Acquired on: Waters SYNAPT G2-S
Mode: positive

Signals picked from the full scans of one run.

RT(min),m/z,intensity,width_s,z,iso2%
11.39,578.263,8.3e2,7,2,-
11.41,612.180,6.2e2,25,-,-
11.41,325.112,5.3e2,14,-,-
11.42,829.279,1.8e3,12,1,-
11.42,811.268,8.4e2,11,-,-
11.42,206.045,5.6e2,39,-,-
11.47,281.089,6.6e2,44,-,-
11.49,761.223,1.0e3,13,-,-
11.49,762.905,7.1e2,6,2,-
11.51,253.151,5.3e2,5,-,-
11.56,325.159,1.9e3,13,1,-
11.56,471.180,7.3e2,6,-,-
11.56,163.108,5.9e2,9,-,-
11.59,136.061,1.4e3,75,-,-
11.59,136.931,8.8e2,20,-,-
11.61,208.169,6.8e2,46,-,-
11.66,317.150,1.1e3,6,-,-
11.66,168.047,5.6e2,12,-,-
11.69,458.470,2.0e3,136,-,-
11.69,288.227,1.6e3,14,-,-
11.79,687.199,1.2e3,27,1,29
11.79,834.249,7.3e2,8,-,-
11.81,667.225,1.6e3,6,-,-
11.81,649.213,1.0e3,5,1,-
11.81,446.133,6.9e2,18,-,-
11.86,788.897,6.8e2,7,2,-
11.86,643.257,5.4e2,6,-,-
11.87,268.299,9.9e2,47,-,-
11.93,392.244,5.3e2,11,-,-
12.08,793.373,9.6e2,6,2,-
12.08,812.276,7.8e2,5,-,-
12.10,611.187,6.0e2,11,-,-
12.13,240.268,2.0e3,134,-,-
12.13,446.134,1.1e3,17,-,-
12.13,659.228,8.0e2,5,-,-
12.13,453.217,6.7e2,16,2,-
12.13,666.586,6.3e2,17,-,-
12.13,762.214,5.9e2,14,-,-
12.14,834.243,8.5e2,8,-,-
12.14,453.213,6.5e2,14,2,-
12.16,811.268,8.8e2,8,-,-
12.16,446.131,7.8e2,11,-,-
12.18,487.157,1.1e3,20,-,-
12.18,168.047,5.4e2,18,-,-
12.19,487.211,1.8e3,12,-,-
12.19,649.218,5.7e2,8,-,-
12.26,764.638,6.7e2,50,-,-
12.26,217.045,6.2e2,6,-,-
12.26,261.052,5.7e2,7,-,-
12.26,488.214,5.7e2,9,-,-
12.28,495.099,9.0e2,9,-,-
12.39,299.109,2.8e3,75,-,-
12.39,315.083,2.2e3,100,1,-
12.39,334.337,2.0e3,134,-,-
12.39,665.579,1.2e3,17,-,-
12.39,402.096,1.1e3,57,1,-
12.39,268.103,1.0e3,75,-,-
12.39,388.182,7.8e2,12,-,-
12.39,310.131,7.3e2,15,-,-
12.39,687.195,6.7e2,9,-,-
12.39,430.159,5.9e2,22,-,-
12.41,375.097,1.8e3,38,-,-
12.41,265.115,7.0e2,29,-,-
12.43,275.104,5.5e2,13,-,-
12.46,573.191,7.0e2,14,-,-
12.50,401.119,1.4e3,69,-,-
12.50,385.145,1.3e3,38,-,-
12.50,471.180,7.7e2,31,-,-
12.50,281.089,5.7e2,13,-,-
12.51,359.123,1.4e3,13,-,-
12.51,136.931,6.4e2,38,-,-
12.51,386.122,5.8e2,14,-,-
12.51,557.218,5.5e2,13,-,-
12.53,114.263,9.2e2,11,-,-
12.55,231.065,8.0e2,33,-,-
12.55,289.071,6.6e2,40,-,-
12.58,115.446,2.1e3,8,-,-
12.58,182.216,1.5e3,7,-,-
12.58,115.343,9.3e2,12,-,-
12.60,115.348,1.8e3,19,-,-
12.60,182.146,1.5e3,4,-,-
12.60,115.369,1.5e3,11,-,-
12.60,182.267,1.4e3,3,-,-
12.60,182.300,1.3e3,5,-,-
12.60,182.080,1.3e3,11,-,-
12.60,115.191,1.3e3,7,-,-
12.60,182.123,1.2e3,7,-,-
12.60,611.182,1.0e3,68,-,-
12.62,115.355,1.6e3,11,-,-
12.62,115.419,1.6e3,6,-,-
12.62,115.378,1.5e3,8,-,-
12.62,115.384,1.5e3,11,-,-
12.62,115.435,1.4e3,6,-,-
12.62,182.098,1.4e3,8,-,-
12.62,115.241,1.4e3,12,-,-
12.62,115.865,1.4e3,11,-,-
12.62,115.338,1.3e3,11,-,-
12.62,182.191,1.2e3,12,-,-
12.62,115.320,1.2e3,7,-,-
12.62,182.226,1.1e3,8,-,-
12.62,115.395,1.0e3,9,-,-
12.62,182.248,9.9e2,12,-,-
12.62,115.287,9.8e2,14,-,-
12.62,180.521,8.5e2,10,-,-
12.62,182.365,8.3e2,8,-,-
12.62,182.320,8.0e2,6,-,-
12.62,115.465,7.7e2,9,-,-
12.62,120.549,6.6e2,5,-,-
12.63,115.411,2.3e3,10,-,-
12.63,115.431,1.7e3,11,-,-
12.63,115.481,1.6e3,6,-,-
12.63,182.729,1.5e3,11,-,-
12.63,115.921,1.4e3,6,-,-
12.63,115.388,1.3e3,8,-,-
12.63,115.423,1.2e3,10,-,-
12.63,114.065,1.1e3,13,-,-
12.63,180.422,1.0e3,14,-,-
12.63,182.399,1.0e3,8,-,-
12.63,115.168,9.6e2,9,-,-
12.63,115.314,9.4e2,10,-,-
12.63,115.893,9.0e2,17,-,-
12.63,115.231,8.7e2,10,-,-
12.63,182.166,8.4e2,15,-,-
12.63,180.677,8.0e2,11,-,-
12.63,115.250,6.9e2,16,-,-
12.66,115.886,2.4e3,13,-,-
12.66,115.764,2.4e3,10,-,-
12.66,115.753,2.2e3,14,-,-
12.66,115.871,2.1e3,7,-,-
12.66,182.753,2.1e3,8,-,-
12.66,114.117,2.0e3,10,-,-
12.66,114.042,1.8e3,7,-,-
12.66,115.293,1.8e3,9,-,-
12.66,114.095,1.8e3,6,-,-
12.66,115.759,1.7e3,11,-,-
12.66,115.876,1.7e3,11,-,-
12.66,182.710,1.6e3,10,-,-
12.66,182.740,1.6e3,12,-,-
12.66,115.741,1.6e3,21,-,-
12.66,114.175,1.6e3,8,-,-
12.66,115.324,1.5e3,8,-,-
12.66,182.771,1.4e3,8,-,-
12.66,114.185,1.4e3,9,-,-
12.66,115.362,1.3e3,11,-,-
12.66,115.641,1.3e3,5,-,-
12.66,114.224,1.2e3,12,-,-
12.66,115.772,1.2e3,8,-,-
12.66,115.663,1.2e3,10,-,-
12.66,182.240,1.2e3,10,-,-
12.66,115.946,1.1e3,15,-,-
12.66,115.788,1.1e3,16,-,-
12.66,115.455,1.1e3,7,-,-
12.66,182.204,1.1e3,7,-,-
12.66,180.395,1.1e3,9,-,-
12.66,116.344,1.1e3,12,-,-
12.66,115.850,1.1e3,11,-,-
12.66,115.274,1.1e3,9,-,-
12.66,182.573,1.1e3,9,-,-
12.66,182.852,1.1e3,10,-,-
12.66,114.133,1.1e3,13,-,-
12.66,180.456,1.1e3,9,-,-
12.66,115.331,1.1e3,10,-,-
12.66,182.538,1.0e3,12,-,-
12.66,116.006,1.0e3,10,-,-
12.66,115.928,1.0e3,12,-,-
12.66,114.284,8.1e2,12,-,-
12.66,115.442,8.1e2,15,-,-
12.66,115.471,7.7e2,17,-,-
12.66,182.972,7.5e2,8,-,-
12.66,116.571,6.8e2,17,-,-
12.66,115.492,6.5e2,9,-,-
12.66,115.160,6.4e2,18,-,-
12.66,117.409,6.1e2,9,-,-
12.66,180.623,6.0e2,10,-,-
12.66,116.310,5.4e2,11,-,-
12.68,115.793,2.4e3,7,-,-
12.68,115.683,2.3e3,10,-,-
12.68,182.721,2.2e3,9,-,-
12.68,115.747,2.1e3,10,-,-
12.68,182.820,2.0e3,7,-,-
12.68,115.822,1.7e3,7,-,-
12.68,115.845,1.5e3,7,-,-
12.68,114.090,1.5e3,8,-,-
12.68,182.831,1.5e3,8,-,-
12.68,182.684,1.4e3,12,-,-
12.68,115.629,1.4e3,8,-,-
12.68,114.086,1.4e3,15,-,-
12.68,182.840,1.3e3,8,-,-
12.68,115.855,1.3e3,10,-,-
12.68,114.107,1.3e3,9,-,-
12.68,182.635,1.2e3,11,-,-
12.68,116.723,1.2e3,13,-,-
12.68,115.618,1.1e3,7,-,-
12.68,114.020,1.1e3,11,-,-
12.68,115.687,1.1e3,17,-,-
12.68,182.792,1.1e3,10,-,-
12.68,115.805,1.1e3,11,-,-
12.68,182.598,1.1e3,8,-,-
12.68,113.988,1.0e3,9,-,-
12.68,116.676,9.4e2,13,-,-
